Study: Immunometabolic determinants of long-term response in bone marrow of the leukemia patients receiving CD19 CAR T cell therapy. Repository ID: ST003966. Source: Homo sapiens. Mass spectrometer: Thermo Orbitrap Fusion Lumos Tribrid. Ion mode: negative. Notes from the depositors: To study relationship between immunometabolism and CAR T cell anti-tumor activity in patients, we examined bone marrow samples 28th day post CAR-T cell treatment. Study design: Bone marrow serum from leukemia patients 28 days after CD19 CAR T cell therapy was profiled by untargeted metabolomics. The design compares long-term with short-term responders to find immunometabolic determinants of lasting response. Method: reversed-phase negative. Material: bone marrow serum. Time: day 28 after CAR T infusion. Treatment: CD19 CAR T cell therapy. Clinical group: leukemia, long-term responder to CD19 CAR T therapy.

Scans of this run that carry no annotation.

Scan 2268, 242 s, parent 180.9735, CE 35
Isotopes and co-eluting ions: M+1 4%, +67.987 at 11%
large [15-100%]: 44.9977, 49.0035, 92.9194, 92.9932, 136.9829. small [0-15%]: 68.9953, 78.9953, 90.9036, 103.9322, 112.9851, 154.0558.

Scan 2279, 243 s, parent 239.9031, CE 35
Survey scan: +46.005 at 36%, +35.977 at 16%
large [15-100%]: 45.1265, 50.7282, 52.6274, 54.7323, 56.4905, 77.3191, 95.1965, 95.7261, 98.4152, 100.6090, 103.3506, 116.0265, 154.7838, 178.2982, 209.4481.

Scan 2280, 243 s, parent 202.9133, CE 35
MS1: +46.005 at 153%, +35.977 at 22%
large [15-100%]: 44.9978, 75.0048, 78.0881, 118.1133, 149.9497.

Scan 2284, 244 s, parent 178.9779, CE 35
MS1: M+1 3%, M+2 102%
large [15-100%]: 44.9977, 47.0078, 90.9976, 134.9872. small [0-15%]: 57.0091, 59.0134, 60.9927, 88.9875, 92.9952, 122.9585.

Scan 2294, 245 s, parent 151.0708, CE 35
large [15-100%]: 86.0508, 88.0665, 106.0770. small [0-15%]: 41.9610, 44.9978, 67.9540, 151.0699.

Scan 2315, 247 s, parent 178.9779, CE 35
large [15-100%]: 44.9977, 47.0079, 90.9976, 134.9873. small [0-15%]: 59.0135, 60.9927, 74.8900, 76.8776, 84.9901, 88.9874, 99.0926, 135.9947.

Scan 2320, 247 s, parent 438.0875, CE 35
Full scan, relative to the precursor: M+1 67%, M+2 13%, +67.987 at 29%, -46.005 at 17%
large [15-100%]: 98.9561, 114.9510, 123.9513, 142.9458, 152.9539, 244.0085, 245.0117, 262.0190, 263.0222, 392.0797. small [0-15%]: 96.9405, 106.9488, 151.9462, 217.0166, 273.0065, 290.0143, 291.0166, 393.0824.

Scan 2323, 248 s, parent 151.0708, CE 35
large [15-100%]: 86.0508, 88.0665, 106.0770. small [0-15%]: 44.9978, 68.9895, 105.1342, 132.1748, 151.0701.

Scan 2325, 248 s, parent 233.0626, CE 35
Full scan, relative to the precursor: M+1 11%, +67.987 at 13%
large [15-100%]: 44.9977, 72.0086, 148.0479, 165.0743. small [0-15%]: 47.9385, 56.9960, 68.8864, 69.0601, 99.9454, 101.9405.

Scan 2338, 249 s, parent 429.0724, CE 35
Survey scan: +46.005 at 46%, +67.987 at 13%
large [15-100%]: 72.0086, 82.9459, 126.9355, 127.9433, 134.9140, 148.0479, 164.0709, 165.0742, 218.9933, 220.0038, 221.0089, 222.0165, 246.0056, 266.0062, 292.0101, 402.0852. small [0-15%]: 143.9385, 238.0113.

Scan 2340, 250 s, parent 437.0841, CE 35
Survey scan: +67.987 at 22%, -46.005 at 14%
large [15-100%]: 96.9405, 98.9561, 113.9548, 114.9510, 123.9513, 142.9457, 152.9539, 174.9175, 244.0085, 245.0123, 262.0188, 272.0033, 391.0779, 392.0793. small [0-15%]: 192.9280, 263.0217, 290.0140, 322.9885.

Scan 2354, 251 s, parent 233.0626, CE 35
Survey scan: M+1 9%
large [15-100%]: 44.9977, 72.0087, 148.0478, 165.0743. small [0-15%]: 87.9258, 92.0583, 99.9451, 100.9529, 160.9307, 177.2022.
